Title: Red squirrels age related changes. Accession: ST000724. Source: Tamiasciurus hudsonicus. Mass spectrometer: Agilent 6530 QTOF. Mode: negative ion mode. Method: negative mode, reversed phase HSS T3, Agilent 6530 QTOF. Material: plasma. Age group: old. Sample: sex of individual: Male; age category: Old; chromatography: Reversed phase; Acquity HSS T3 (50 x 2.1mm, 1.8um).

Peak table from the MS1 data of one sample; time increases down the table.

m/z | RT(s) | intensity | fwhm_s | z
669.275 | 927 | 1.7e3 | 3 | 1
673.306 | 928 | 4.3e3 | 6 | 1
523.245 | 928 | 2.4e3 | 8 | -
255.822 | 928 | 4.2e3 | 119 | -
226.145 | 928 | 2.9e3 | 5 | -
417.196 | 928 | 1.8e3 | 39 | -
349.200 | 929 | 2.1e3 | 6 | 1
510.248 | 929 | 8.2e3 | 12 | -
711.284 | 929 | 3.0e3 | 7 | -
344.148 | 930 | 2.6e3 | 8 | 2
219.847 | 930 | 2.0e3 | 20 | -
195.066 | 930 | 2.7e3 | 6 | -
178.977 | 930 | 2.5e3 | 174 | -
205.839 | 931 | 4.4e3 | 118 | -
251.092 | 932 | 2.2e3 | 10 | -
329.155 | 932 | 1.7e3 | 4 | -
187.132 | 933 | 2.9e3 | 6 | 1
305.160 | 933 | 1.2e4 | 5 | 1
271.155 | 934 | 6.8e3 | 5 | -
499.290 | 934 | 3.5e3 | 5 | 1
351.089 | 934 | 7.9e3 | 7 | 1
351.087 | 935 | 7.7e3 | 6 | 1
409.222 | 935 | 1.8e3 | 5 | -
525.257 | 935 | 2.1e3 | 6 | -
359.078 | 936 | 2.4e3 | 11 | -
529.266 | 936 | 2.1e3 | 6 | 1
381.185 | 936 | 4.9e3 | 5 | 1
581.258 | 936 | 4.2e3 | 6 | 1
329.161 | 936 | 4.0e3 | 7 | 1
253.106 | 936 | 2.9e3 | 6 | -
571.234 | 937 | 1.9e3 | 6 | 1
229.144 | 938 | 5.6e3 | 5 | 1
525.250 | 938 | 2.4e3 | 11 | 1
201.149 | 939 | 1.9e3 | 5 | -
387.202 | 939 | 2.7e3 | 6 | 1
445.204 | 939 | 1.8e3 | 6 | -
667.330 | 940 | 1.7e3 | 7 | -
359.186 | 941 | 7.5e3 | 9 | 1
535.253 | 942 | 3.0e3 | 5 | 1
507.224 | 943 | 4.1e3 | 5 | 1
357.155 | 945 | 4.4e3 | 5 | 1
441.177 | 946 | 9.6e3 | 5 | 1
673.308 | 946 | 3.5e3 | 8 | 1
499.291 | 947 | 4.7e3 | 6 | -
183.102 | 947 | 3.7e3 | 6 | 1
527.251 | 947 | 2.9e3 | 6 | -
387.202 | 947 | 3.4e3 | 6 | 1
257.175 | 947 | 2.4e3 | 7 | -
533.236 | 948 | 3.5e3 | 6 | 1
313.120 | 948 | 3.3e3 | 5 | 1
415.195 | 948 | 2.2e3 | 12 | -
190.928 | 948 | 2.0e3 | 270 | -
671.292 | 948 | 1.9e3 | 8 | 1
291.066 | 949 | 1.1e4 | 8 | 1
427.197 | 950 | 4.8e3 | 6 | 1
497.275 | 950 | 4.0e3 | 5 | 1
403.206 | 950 | 1.8e3 | 9 | 1
483.259 | 950 | 1.7e3 | 5 | 1
411.238 | 950 | 4.4e3 | 5 | 1
525.263 | 950 | 2.5e3 | 13 | 1
191.107 | 950 | 1.9e3 | 5 | -
493.243 | 952 | 4.7e3 | 6 | 1
401.215 | 952 | 4.7e3 | 11 | -
381.184 | 953 | 2.4e3 | 5 | 1
275.093 | 954 | 7.5e3 | 5 | 1
391.212 | 954 | 3.1e3 | 6 | 1
272.171 | 954 | 5.1e3 | 5 | 1
329.173 | 954 | 3.0e3 | 3 | -
535.253 | 956 | 7.3e3 | 7 | 1
277.109 | 956 | 1.7e3 | 5 | -
273.077 | 956 | 6.6e3 | 5 | 1
532.240 | 957 | 2.3e3 | 6 | -
219.847 | 958 | 2.0e3 | 18 | -
687.287 | 959 | 9.2e3 | 10 | 1
685.271 | 959 | 6.1e3 | 10 | -
563.248 | 959 | 2.4e3 | 5 | 1
310.163 | 959 | 1.7e3 | 5 | 1
689.302 | 960 | 1.1e4 | 7 | 1
278.151 | 960 | 2.1e3 | 5 | -
491.229 | 960 | 3.7e3 | 5 | 1
686.275 | 961 | 2.2e3 | 12 | -
711.282 | 961 | 2.0e3 | 7 | -
530.278 | 961 | 1.9e3 | 10 | 1
361.200 | 961 | 1.8e3 | 5 | -
226.144 | 961 | 7.0e3 | 5 | -
533.237 | 962 | 4.6e3 | 6 | 1
229.144 | 962 | 1.7e3 | 10 | 1
311.982 | 962 | 3.1e3 | 5 | -
310.989 | 962 | 2.7e3 | 4 | -
445.204 | 962 | 1.8e3 | 6 | 1
393.225 | 963 | 7.4e3 | 4 | 1
371.243 | 963 | 7.0e3 | 4 | 1
309.983 | 963 | 4.5e3 | 6 | -
221.095 | 963 | 4.2e3 | 5 | -
167.107 | 963 | 3.5e3 | 5 | 1
365.138 | 963 | 1.7e3 | 6 | -
243.077 | 963 | 8.0e3 | 6 | 1
268.040 | 963 | 3.6e3 | 6 | -
321.093 | 963 | 2.2e3 | 5 | -
673.306 | 963 | 2.0e3 | 7 | -
312.987 | 963 | 1.9e3 | 5 | -
537.270 | 963 | 1.7e3 | 5 | -
315.076 | 964 | 2.1e3 | 6 | -
537.265 | 964 | 2.0e3 | 5 | 1
263.072 | 964 | 1.9e3 | 24 | 1
139.112 | 964 | 1.8e3 | 6 | -
397.150 | 964 | 3.2e3 | 6 | 1
366.191 | 964 | 1.8e3 | 7 | -
575.216 | 965 | 2.0e3 | 91 | 1
271.191 | 965 | 1.8e3 | 7 | -
387.166 | 966 | 2.9e3 | 4 | 1
413.217 | 966 | 2.9e3 | 4 | 1
510.253 | 966 | 1.9e3 | 16 | -
401.217 | 968 | 3.6e3 | 5 | 1
525.244 | 968 | 3.5e3 | 6 | 1
257.176 | 971 | 4.9e3 | 5 | 1
601.223 | 971 | 2.5e3 | 6 | 1
529.300 | 971 | 3.8e3 | 5 | 1
611.181 | 971 | 2.4e3 | 6 | -
595.208 | 971 | 2.3e3 | 6 | 1
565.263 | 972 | 6.1e3 | 5 | 1
555.232 | 972 | 2.5e3 | 6 | 1
187.133 | 973 | 2.7e3 | 5 | -
493.244 | 974 | 6.5e3 | 6 | 1
429.210 | 974 | 1.8e3 | 13 | -
669.278 | 975 | 3.0e3 | 7 | 1
507.226 | 975 | 8.2e3 | 7 | 1
333.206 | 976 | 2.7e3 | 7 | -
345.228 | 976 | 6.4e3 | 5 | -
673.307 | 977 | 1.8e3 | 10 | -
955.491 | 977 | 1.8e3 | 5 | 1
401.217 | 977 | 8.8e3 | 6 | 1
409.222 | 978 | 1.9e3 | 4 | -
351.217 | 979 | 2.8e3 | 6 | 1
523.255 | 980 | 4.6e3 | 15 | -
413.185 | 981 | 2.1e3 | 4 | -
491.299 | 981 | 4.9e3 | 4 | 1
671.293 | 983 | 3.3e3 | 9 | 1
415.229 | 983 | 1.8e3 | 7 | -
775.678 | 983 | 2.2e3 | 5 | 1
207.052 | 983 | 1.8e3 | 41 | -
689.302 | 984 | 1.2e4 | 9 | 1
344.149 | 984 | 3.2e3 | 7 | -
711.285 | 984 | 2.2e3 | 9 | 1
491.230 | 984 | 5.7e3 | 5 | 1
335.143 | 985 | 2.5e3 | 6 | 1
205.839 | 987 | 4.2e3 | 70 | -
429.213 | 987 | 1.7e3 | 10 | 1
669.278 | 987 | 1.7e3 | 8 | -
497.275 | 988 | 6.1e3 | 9 | 1
219.847 | 988 | 2.1e3 | 60 | -
363.217 | 989 | 3.2e3 | 9 | 1
561.232 | 989 | 1.7e3 | 6 | 1
651.339 | 990 | 2.9e3 | 9 | 1
415.197 | 992 | 7.8e3 | 5 | 1
507.228 | 993 | 3.4e3 | 5 | 1
275.168 | 994 | 6.0e3 | 5 | 1
515.285 | 994 | 2.1e3 | 10 | 1
333.201 | 994 | 1.9e3 | 7 | -
331.178 | 995 | 9.3e3 | 8 | 1
674.320 | 995 | 2.7e3 | 36 | -
530.280 | 996 | 2.2e3 | 9 | -
427.197 | 996 | 1.0e4 | 5 | 1
514.283 | 997 | 5.0e3 | 10 | -
413.218 | 998 | 3.0e3 | 6 | 1
242.951 | 998 | 1.7e3 | 3 | -
510.265 | 1000 | 2.9e3 | 5 | -
415.197 | 1000 | 6.3e3 | 6 | -
579.245 | 1000 | 3.4e3 | 6 | -
579.242 | 1001 | 3.8e3 | 6 | -
569.215 | 1001 | 1.9e3 | 5 | 1
321.168 | 1001 | 3.1e3 | 5 | -
646.324 | 1002 | 3.4e3 | 5 | -
213.149 | 1002 | 1.9e3 | 5 | -
347.181 | 1002 | 3.1e3 | 4 | -
229.144 | 1003 | 6.5e3 | 5 | 1
497.272 | 1004 | 5.4e3 | 10 | 1
365.232 | 1004 | 4.1e3 | 5 | -
335.221 | 1004 | 2.0e3 | 11 | 1
239.129 | 1005 | 1.0e4 | 5 | -
496.265 | 1005 | 3.4e3 | 15 | -
687.287 | 1005 | 2.1e3 | 14 | 1
242.947 | 1005 | 1.7e3 | 16 | -
399.232 | 1005 | 3.7e3 | 5 | 1
336.658 | 1005 | 2.0e3 | 26 | -
231.160 | 1006 | 4.7e3 | 5 | 1
343.198 | 1008 | 2.1e3 | 6 | 1
637.359 | 1009 | 6.2e3 | 5 | 1
345.227 | 1009 | 3.4e3 | 5 | -
319.177 | 1011 | 2.3e3 | 5 | 1
323.147 | 1012 | 2.1e3 | 5 | -
257.175 | 1013 | 5.4e3 | 5 | 1
546.257 | 1013 | 2.6e3 | 5 | 1
493.244 | 1013 | 1.1e4 | 6 | 1
507.225 | 1013 | 7.4e3 | 5 | 1
333.207 | 1013 | 6.7e3 | 6 | 1
510.268 | 1015 | 5.2e3 | 8 | -
685.272 | 1015 | 2.2e3 | 11 | 1
531.222 | 1015 | 1.9e3 | 5 | -
541.265 | 1016 | 3.1e3 | 5 | 1
